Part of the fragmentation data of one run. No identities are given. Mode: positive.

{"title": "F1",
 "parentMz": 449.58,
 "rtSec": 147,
 "m_z": [140.084, 145.182, 156.127, 157.118, 161.169, 171.057, 196.196, 201.949, 215.159, 225.202, 279.905, 305.378, 313.140, 316.931, 317.960, 331.199, 332.112, 332.990, 333.977, 336.126, 337.301, 338.109, 349.137, 354.270, 373.970, 375.088, 375.959, 377.909, 389.281, 390.056, 390.965, 418.357, 419.364, 430.164, 431.209, 432.123],
 "relInt": [50, 48, 82, 56, 57, 68, 67, 110, 102, 48, 156, 86, 74, 78, 135, 86, 128, 293, 135, 94, 226, 124, 51, 64, 120, 143, 61, 60, 999, 210, 532, 62, 96, 148, 181, 76]}

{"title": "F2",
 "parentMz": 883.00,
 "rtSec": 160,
 "m_z": [287.166, 347.034, 393.425, 525.201, 540.324, 597.271, 598.216, 599.225, 600.412, 601.373, 700.743, 722.677, 735.706, 740.888, 750.691, 756.409, 771.074, 782.707, 793.768, 794.563, 795.488, 796.528, 797.434, 806.614, 807.507, 808.498, 809.703, 822.539, 823.561, 824.545, 825.590, 830.657, 837.327, 838.484, 840.622, 863.562],
 "relInt": [273, 84, 69, 168, 90, 78, 117, 62, 230, 71, 127, 706, 67, 97, 90, 157, 131, 101, 149, 298, 215, 434, 552, 76, 219, 420, 982, 236, 668, 999, 853, 63, 84, 62, 69, 71]}

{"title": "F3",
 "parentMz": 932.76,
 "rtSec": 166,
 "m_z": [287.140, 465.461, 485.259, 487.246, 629.322, 631.314, 647.317, 651.161, 689.532, 770.562, 782.495, 784.512, 786.637, 798.244, 798.971, 799.765, 800.555, 801.715, 804.003, 816.686, 844.481, 845.682, 846.524, 847.454, 856.495, 857.621, 858.586, 859.658, 860.458, 862.832, 871.455, 872.626, 873.604, 874.470, 875.515, 913.608],
 "relInt": [999, 58, 74, 47, 111, 63, 114, 64, 44, 90, 54, 93, 69, 52, 143, 55, 61, 88, 86, 44, 103, 87, 70, 458, 68, 167, 97, 50, 67, 42, 60, 96, 182, 102, 73, 92]}

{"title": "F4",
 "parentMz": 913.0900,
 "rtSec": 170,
 "m_z": [319.101, 496.930, 543.974, 606.397, 626.286, 627.439, 628.419, 655.161, 728.260, 729.420, 756.577, 778.603, 783.460, 799.322, 823.346, 824.482, 825.467, 826.532, 827.385, 835.499, 837.802, 841.435, 851.727, 852.578, 853.492, 854.456, 893.601],
 "relInt": [74, 34, 45, 39, 30, 51, 34, 41, 75, 86, 36, 33, 49, 73, 56, 467, 999, 129, 32, 80, 115, 41, 230, 697, 610, 119, 61]}

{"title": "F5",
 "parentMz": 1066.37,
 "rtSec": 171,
 "m_z": [371.365, 454.162, 597.386, 606.552, 667.250, 700.209, 756.234, 773.440, 776.980, 789.452, 798.682, 810.622, 831.613, 832.382, 844.687, 856.449, 899.335, 902.419, 904.448, 913.761, 919.494, 932.006, 932.724, 948.645, 951.412, 979.669, 990.440, 1005.003, 1006.614, 1008.661, 1021.561, 1028.226, 1030.662, 1034.461, 1035.488, 1046.833],
 "relInt": [298, 259, 447, 298, 360, 253, 313, 264, 312, 469, 429, 477, 270, 231, 999, 259, 494, 581, 778, 285, 511, 356, 237, 442, 255, 718, 251, 312, 367, 567, 294, 261, 299, 465, 268, 564]}

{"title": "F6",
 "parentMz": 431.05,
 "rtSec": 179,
 "m_z": [139.975, 180.919, 184.186, 222.973, 239.274, 254.032, 254.972, 260.145, 272.931, 289.168, 296.152, 304.212, 312.371, 313.224, 314.103, 317.221, 319.902, 326.219, 329.724, 354.289, 355.153, 355.984, 357.138, 358.116, 361.233, 362.295, 371.423, 387.060, 388.348, 395.433, 396.668, 402.117, 403.180, 412.435, 413.427, 414.350],
 "relInt": [117, 999, 311, 101, 181, 137, 354, 117, 308, 170, 171, 336, 268, 211, 160, 113, 496, 103, 143, 102, 112, 125, 387, 107, 160, 193, 378, 134, 130, 160, 137, 981, 157, 548, 716, 262]}

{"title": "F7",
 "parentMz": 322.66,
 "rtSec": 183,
 "m_z": [112.958, 136.064, 140.148, 160.153, 184.137, 185.860, 202.118, 204.049, 205.197, 210.184, 246.727, 251.150, 261.201, 261.907, 263.159, 265.214, 277.072, 278.342, 291.288],
 "relInt": [206, 146, 189, 35, 245, 119, 97, 158, 467, 255, 128, 550, 78, 129, 999, 296, 39, 207, 173]}

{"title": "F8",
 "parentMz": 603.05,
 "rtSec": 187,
 "m_z": [213.048, 247.050, 290.175, 308.252, 315.158, 319.822, 372.403, 384.149, 393.984, 400.190, 402.265, 469.005, 469.990, 470.928, 477.166, 484.141, 486.815, 497.035, 498.339, 505.519, 510.686, 515.381, 525.952, 528.059, 531.525, 537.383, 541.054, 543.122, 543.829, 544.536, 545.479, 556.463, 570.012, 574.294, 583.955, 584.820],
 "relInt": [74, 66, 58, 248, 75, 58, 142, 224, 48, 49, 247, 163, 142, 211, 198, 348, 63, 45, 67, 204, 112, 169, 139, 357, 92, 61, 507, 999, 409, 120, 105, 275, 110, 461, 172, 159]}

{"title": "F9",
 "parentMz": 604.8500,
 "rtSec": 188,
 "m_z": [208.242, 235.278, 319.267, 322.026, 323.359, 340.077, 375.172, 377.394, 379.022, 394.352, 408.233, 434.518, 469.140, 471.314, 472.001, 487.935, 490.972, 502.336, 503.680, 517.402, 525.735, 528.169, 530.147, 530.958, 543.286, 544.397, 545.026, 545.687, 546.678, 558.307, 571.318, 572.374, 575.516, 585.803, 586.831, 589.173],
 "relInt": [133, 195, 188, 131, 210, 212, 198, 190, 292, 148, 270, 373, 140, 269, 512, 461, 260, 129, 131, 229, 336, 290, 438, 351, 999, 358, 423, 559, 297, 386, 654, 397, 198, 581, 329, 195]}

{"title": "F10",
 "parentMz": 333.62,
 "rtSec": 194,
 "m_z": [106.950, 109.099, 147.918, 149.122, 185.885, 191.889, 201.893, 207.227, 207.976, 231.089, 240.277, 261.120, 262.072, 287.103, 305.244, 315.250],
 "relInt": [39, 52, 39, 36, 83, 39, 49, 77, 31, 52, 476, 999, 35, 35, 133, 58]}

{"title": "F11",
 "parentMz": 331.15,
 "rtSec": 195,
 "m_z": [147.980, 204.997, 206.114, 261.084],
 "relInt": [202, 165, 999, 115]}

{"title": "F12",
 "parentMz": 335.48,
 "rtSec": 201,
 "m_z": [142.885, 147.993, 165.870, 176.033, 180.078, 188.101, 201.072, 201.943, 207.088, 222.106, 230.024, 237.021, 242.245, 247.150, 259.260, 262.238, 263.144, 277.237, 292.241, 296.678, 303.199, 305.138, 306.358, 307.217, 318.350],
 "relInt": [31, 104, 55, 45, 166, 95, 48, 85, 43, 79, 82, 69, 83, 111, 46, 113, 193, 515, 34, 42, 206, 999, 163, 177, 225]}

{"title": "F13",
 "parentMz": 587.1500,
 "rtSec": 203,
 "m_z": [265.271, 283.223, 318.139, 377.151, 416.345, 417.130, 423.693, 430.218, 439.119, 451.937, 453.024, 455.324, 457.435, 462.537, 463.329, 481.225, 499.376, 512.215, 513.041, 514.521, 515.334, 518.140, 525.197, 526.200, 527.284, 529.066, 529.780, 540.277, 541.323, 543.399, 554.870, 555.687, 558.474, 559.351, 568.441, 569.591],
 "relInt": [197, 605, 126, 146, 273, 194, 225, 128, 166, 185, 764, 127, 135, 243, 152, 189, 409, 284, 715, 122, 196, 270, 794, 547, 999, 592, 262, 169, 148, 750, 230, 294, 232, 123, 315, 909]}

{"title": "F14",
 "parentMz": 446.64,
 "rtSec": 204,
 "m_z": [154.915, 173.041, 196.104, 196.969, 202.212, 218.821, 225.914, 240.166, 242.234, 246.280, 280.145, 289.301, 293.078, 305.218, 308.113, 311.025, 328.986, 333.858, 379.163, 385.227, 387.431, 388.306, 389.465, 397.263, 399.893, 401.473, 402.487, 403.115, 414.325, 418.339, 419.327, 428.897],
 "relInt": [40, 110, 49, 77, 105, 97, 82, 38, 82, 37, 238, 40, 239, 61, 58, 260, 97, 113, 47, 100, 999, 59, 127, 97, 141, 55, 54, 139, 181, 626, 285, 256]}

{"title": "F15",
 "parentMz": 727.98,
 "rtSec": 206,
 "m_z": [523.560, 545.473, 602.667, 603.484, 666.750, 667.507, 668.728, 669.459, 699.339, 700.219],
 "relInt": [51, 205, 59, 43, 39, 272, 341, 999, 56, 35]}

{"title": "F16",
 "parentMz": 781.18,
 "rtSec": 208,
 "m_z": [597.478, 720.600, 721.461, 722.490],
 "relInt": [277, 119, 999, 97]}

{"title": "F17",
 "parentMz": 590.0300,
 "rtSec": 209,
 "m_z": [248.152, 277.195, 279.290, 281.802, 306.267, 307.188, 308.377, 321.287, 361.355, 377.295, 390.966, 392.033, 406.290, 407.125, 443.013, 453.028, 456.033, 462.062, 464.007, 466.712, 471.954, 473.700, 512.912, 513.885, 521.526, 529.723, 530.587, 531.444, 543.401, 544.305, 546.605, 547.327, 557.503, 558.471, 571.566, 572.527],
 "relInt": [111, 114, 129, 138, 174, 511, 256, 122, 328, 122, 122, 140, 112, 125, 257, 141, 227, 333, 689, 155, 182, 189, 250, 151, 211, 130, 406, 999, 312, 688, 186, 187, 204, 165, 115, 137]}

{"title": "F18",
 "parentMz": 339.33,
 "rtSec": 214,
 "m_z": [134.072, 134.958, 176.040, 179.121, 184.169, 185.198, 185.974, 192.005, 201.889, 207.111, 208.062, 212.046, 221.026, 223.199, 226.183, 242.233, 253.264, 255.171, 263.208, 265.134, 267.324, 269.304, 270.320, 278.091, 279.056, 280.335, 281.118, 281.968, 292.195, 293.309, 302.259, 306.108, 307.165, 320.320, 322.218, 324.262],
 "relInt": [108, 87, 148, 106, 145, 103, 348, 113, 605, 256, 335, 140, 116, 83, 647, 89, 169, 195, 110, 140, 293, 129, 359, 130, 871, 999, 659, 154, 106, 229, 103, 172, 637, 376, 139, 93]}

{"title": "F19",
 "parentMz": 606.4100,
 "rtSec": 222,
 "m_z": [237.157, 293.201, 321.256, 327.215, 335.225, 367.224, 399.354, 415.381, 423.307, 430.258, 437.330, 447.277, 473.564, 475.947, 489.782, 491.564, 503.154, 505.409, 517.243, 530.370, 531.233, 532.135, 533.331, 545.278, 546.230, 547.381, 548.649, 560.298, 561.260, 562.215, 572.179, 573.775, 574.939, 576.924, 577.526, 587.756],
 "relInt": [250, 139, 518, 108, 177, 91, 234, 82, 122, 167, 264, 157, 193, 134, 183, 95, 247, 116, 148, 250, 304, 246, 83, 306, 731, 685, 96, 991, 356, 206, 188, 499, 90, 260, 118, 999]}

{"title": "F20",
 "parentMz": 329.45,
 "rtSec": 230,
 "m_z": [117.975, 129.106, 134.909, 148.048, 153.994, 158.086, 159.958, 163.981, 181.163, 182.013, 182.981, 197.145, 198.138, 199.037, 201.976, 205.206, 211.152, 212.970, 239.023, 242.890, 245.799, 254.291, 255.246, 261.152, 266.126, 267.134, 269.947, 271.089, 284.266, 295.026, 296.130, 297.368, 298.227, 310.225, 311.339, 312.360],
 "relInt": [65, 140, 105, 238, 149, 74, 65, 100, 213, 68, 162, 326, 245, 98, 519, 215, 71, 194, 55, 76, 95, 94, 408, 352, 66, 55, 182, 233, 147, 101, 470, 369, 137, 82, 999, 108]}

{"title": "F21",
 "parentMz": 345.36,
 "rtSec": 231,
 "m_z": [98.889, 119.972, 140.177, 141.008, 150.890, 163.914, 166.990, 174.158, 175.958, 181.048, 188.214, 189.092, 192.180, 197.048, 198.014, 213.240, 214.081, 228.038, 230.130, 232.169, 240.281, 241.008, 256.222, 269.204, 271.210, 280.248, 283.210, 284.070, 285.110, 287.184, 301.237, 312.081, 313.202, 313.978, 327.191, 328.105],
 "relInt": [78, 150, 224, 126, 90, 131, 106, 189, 100, 90, 158, 152, 253, 198, 315, 205, 603, 357, 174, 202, 204, 155, 197, 193, 148, 322, 214, 455, 894, 251, 198, 999, 352, 166, 122, 345]}

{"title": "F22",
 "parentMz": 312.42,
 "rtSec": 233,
 "m_z": [104.958, 108.862, 155.089, 155.946, 159.148, 165.136, 176.928, 183.183, 190.973, 196.034, 207.173, 207.946, 211.264, 222.025, 227.127, 230.014, 238.117, 241.213, 253.022, 279.144, 280.072, 281.203, 284.258, 294.136],
 "relInt": [173, 130, 80, 181, 38, 133, 96, 85, 134, 132, 205, 375, 87, 86, 92, 385, 226, 94, 999, 343, 331, 157, 134, 469]}

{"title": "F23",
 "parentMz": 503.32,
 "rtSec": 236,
 "m_z": [166.090, 239.206, 246.198, 255.165, 276.290, 296.166, 331.181, 356.140, 371.826, 375.438, 377.213, 387.032, 389.227, 390.062, 391.120, 405.173, 415.481, 429.201, 430.259, 431.286, 441.225, 443.248, 444.424, 456.551, 458.393, 459.246, 460.403, 461.362, 465.773, 467.944, 470.534, 471.474, 472.338, 473.178, 484.928, 486.290],
 "relInt": [147, 170, 139, 222, 141, 117, 140, 169, 176, 220, 336, 150, 157, 306, 158, 200, 210, 177, 354, 139, 242, 999, 773, 156, 242, 544, 178, 177, 189, 125, 187, 273, 160, 142, 948, 624]}

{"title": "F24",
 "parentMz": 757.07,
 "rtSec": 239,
 "m_z": [551.640, 572.498, 573.474, 574.529, 695.586, 696.493, 697.448, 698.503],
 "relInt": [57, 146, 179, 70, 126, 794, 999, 405]}

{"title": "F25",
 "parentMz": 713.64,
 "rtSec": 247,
 "m_z": [405.207, 431.372, 501.832, 531.470, 548.579, 550.334, 561.750, 564.198, 565.957, 580.657, 582.088, 582.843, 584.043, 585.059, 585.854, 588.864, 589.606, 599.522, 627.739, 634.655, 637.449, 638.611, 639.877, 640.844, 652.714, 653.360, 654.363, 655.367, 656.250, 666.902, 669.373, 676.359, 677.314, 677.964, 682.237, 694.379],
 "relInt": [53, 52, 56, 82, 80, 63, 64, 57, 51, 177, 54, 102, 71, 127, 126, 49, 74, 51, 79, 65, 82, 313, 169, 121, 103, 730, 433, 999, 59, 96, 131, 84, 83, 51, 67, 103]}

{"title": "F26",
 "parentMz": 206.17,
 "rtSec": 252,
 "m_z": [60.996, 84.918, 85.915, 86.980, 145.139, 145.994, 147.034, 177.088, 184.125],
 "relInt": [88, 999, 713, 40, 439, 705, 324, 81, 37]}

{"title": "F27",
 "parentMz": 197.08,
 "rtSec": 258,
 "m_z": [71.996, 109.969, 115.147, 122.141, 136.980, 152.089, 153.160, 154.010, 179.074, 180.185],
 "relInt": [393, 42, 34, 39, 43, 678, 70, 39, 999, 112]}

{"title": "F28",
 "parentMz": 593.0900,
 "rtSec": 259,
 "m_z": [222.950, 361.181, 396.696, 411.485, 431.074, 444.218, 445.309, 446.054, 448.077, 458.517, 459.888, 461.018, 461.882, 467.153, 467.969, 474.872, 476.016, 477.506, 479.830, 491.849, 502.966, 508.505, 515.888, 516.937, 517.938, 518.867, 533.314, 534.178, 535.232, 546.414, 555.667, 556.462, 558.122, 561.262, 574.273, 575.323],
 "relInt": [237, 176, 185, 216, 195, 200, 189, 380, 251, 279, 602, 344, 318, 206, 203, 360, 243, 281, 298, 315, 179, 183, 390, 430, 988, 999, 954, 729, 445, 349, 280, 361, 252, 568, 466, 244]}

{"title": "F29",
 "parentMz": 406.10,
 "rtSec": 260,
 "m_z": [122.917, 174.024, 180.993, 217.160, 229.121, 241.904, 251.002, 251.990, 265.190, 267.136, 273.144, 278.838, 280.163, 281.097, 289.140, 290.295, 293.246, 294.998, 305.224, 316.172, 319.250, 329.862, 333.121, 334.189, 335.273, 344.065, 348.181, 349.098, 359.180, 360.338, 363.447, 369.131, 373.322, 387.248, 388.373, 389.399],
 "relInt": [177, 82, 191, 99, 102, 130, 197, 432, 90, 233, 265, 129, 999, 81, 83, 93, 991, 137, 365, 169, 189, 87, 313, 161, 185, 101, 306, 272, 120, 300, 156, 117, 200, 231, 145, 124]}

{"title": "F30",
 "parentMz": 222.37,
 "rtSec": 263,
 "m_z": [86.016, 104.064, 105.053, 110.072, 117.982, 134.070, 139.130, 140.063, 151.130, 153.165, 162.929, 178.078, 179.184, 193.084, 200.068, 205.247, 220.013],
 "relInt": [73, 999, 313, 79, 31, 32, 37, 31, 81, 930, 989, 52, 54, 36, 58, 194, 38]}

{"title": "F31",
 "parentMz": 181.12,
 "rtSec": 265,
 "m_z": [100.089, 100.978, 101.974, 121.057, 123.028, 136.008, 136.997, 138.069, 139.179, 148.030, 163.149],
 "relInt": [132, 644, 122, 53, 108, 552, 37, 999, 38, 31, 38]}

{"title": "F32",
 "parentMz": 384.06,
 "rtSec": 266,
 "m_z": [136.949, 140.125, 140.903, 156.071, 180.110, 184.047, 200.209, 209.236, 222.124, 239.109, 240.170, 252.245, 255.106, 266.294, 271.025, 272.173, 273.848, 285.081, 287.176, 295.140, 305.290, 309.316, 311.211, 314.148, 315.236, 316.090, 319.160, 323.343, 324.347, 326.357, 340.053, 352.224, 353.293, 366.004, 367.037, 367.814],
 "relInt": [100, 323, 116, 248, 214, 60, 61, 106, 104, 93, 180, 68, 101, 58, 103, 78, 83, 57, 62, 266, 406, 170, 91, 71, 67, 63, 109, 103, 999, 62, 67, 162, 336, 183, 386, 151]}

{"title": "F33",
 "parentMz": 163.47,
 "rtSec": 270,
 "m_z": [59.935, 60.897, 84.965, 86.022, 101.993, 102.889, 104.032],
 "relInt": [800, 319, 57, 35, 188, 999, 463]}

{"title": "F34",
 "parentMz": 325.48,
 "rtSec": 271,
 "m_z": [140.016, 156.130, 162.120, 184.115, 186.230, 192.150, 194.164, 200.171, 222.145, 237.194, 247.141, 248.833, 251.188, 252.262, 253.184, 255.083, 265.047, 266.260, 267.206, 280.134, 281.244, 294.159, 306.382, 307.275, 308.293],
 "relInt": [50, 31, 95, 44, 78, 30, 122, 298, 36, 49, 66, 38, 32, 111, 93, 42, 115, 97, 68, 48, 39, 999, 40, 67, 44]}

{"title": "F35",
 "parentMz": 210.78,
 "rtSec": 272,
 "m_z": [71.979, 96.040, 111.999, 129.108, 136.061, 139.111, 141.088, 193.189, 194.074],
 "relInt": [209, 66, 32, 50, 74, 108, 72, 999, 54]}

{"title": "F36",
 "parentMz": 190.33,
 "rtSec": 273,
 "m_z": [59.936, 84.042, 129.970, 131.079, 132.119, 144.014, 145.954, 172.181, 173.156],
 "relInt": [278, 105, 999, 577, 38, 99, 54, 204, 134]}

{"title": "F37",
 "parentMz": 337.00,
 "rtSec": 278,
 "m_z": [153.872, 166.042, 196.980, 201.979, 208.054, 248.144, 260.092, 260.871, 261.970, 263.052, 265.246, 266.308, 268.023, 276.190, 276.812, 278.186, 279.247, 304.181, 305.108, 306.330, 309.154, 318.281, 319.306],
 "relInt": [37, 77, 33, 32, 47, 31, 49, 40, 209, 122, 999, 76, 48, 50, 33, 57, 106, 76, 38, 32, 40, 97, 48]}

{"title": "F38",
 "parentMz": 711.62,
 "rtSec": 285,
 "m_z": [454.231, 527.353, 529.250, 540.793, 560.550, 562.912, 563.942, 576.202, 576.849, 578.115, 578.936, 579.944, 580.939, 582.169, 583.463, 587.451, 598.625, 623.499, 627.734, 634.627, 635.942, 636.784, 637.788, 638.683, 651.372, 652.418, 653.310, 667.090, 674.599, 675.649, 678.447, 679.479, 691.636, 692.627, 694.837, 703.144],
 "relInt": [50, 84, 124, 47, 73, 52, 91, 51, 45, 85, 141, 79, 43, 97, 77, 58, 41, 55, 49, 77, 85, 193, 112, 63, 999, 283, 668, 71, 41, 52, 72, 42, 46, 64, 92, 67]}

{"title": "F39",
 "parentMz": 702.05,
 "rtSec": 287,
 "m_z": [333.133, 419.409, 421.174, 515.237, 517.464, 519.492, 552.652, 568.805, 569.933, 573.584, 576.394, 624.701, 627.614, 629.178, 640.224, 641.325, 642.364, 643.391, 655.308, 657.398, 665.545, 671.586, 682.969, 683.714, 684.438, 686.298, 689.468],
 "relInt": [37, 56, 41, 32, 69, 63, 34, 66, 71, 32, 36, 43, 74, 33, 88, 999, 325, 692, 48, 40, 48, 42, 84, 71, 54, 174, 50]}

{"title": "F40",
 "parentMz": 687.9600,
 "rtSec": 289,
 "m_z": [405.234, 505.393, 540.214, 555.783, 612.961, 614.096, 614.925, 627.348, 628.532, 629.321, 630.421, 655.542, 656.446],
 "relInt": [39, 116, 32, 31, 67, 45, 48, 294, 218, 999, 40, 38, 48]}

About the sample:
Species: Mus musculus
Acquired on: LTQ FT
Sample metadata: material: trunk tissue section
Title: mouse embryo tissue section nanoDESI data dependent collection
Repository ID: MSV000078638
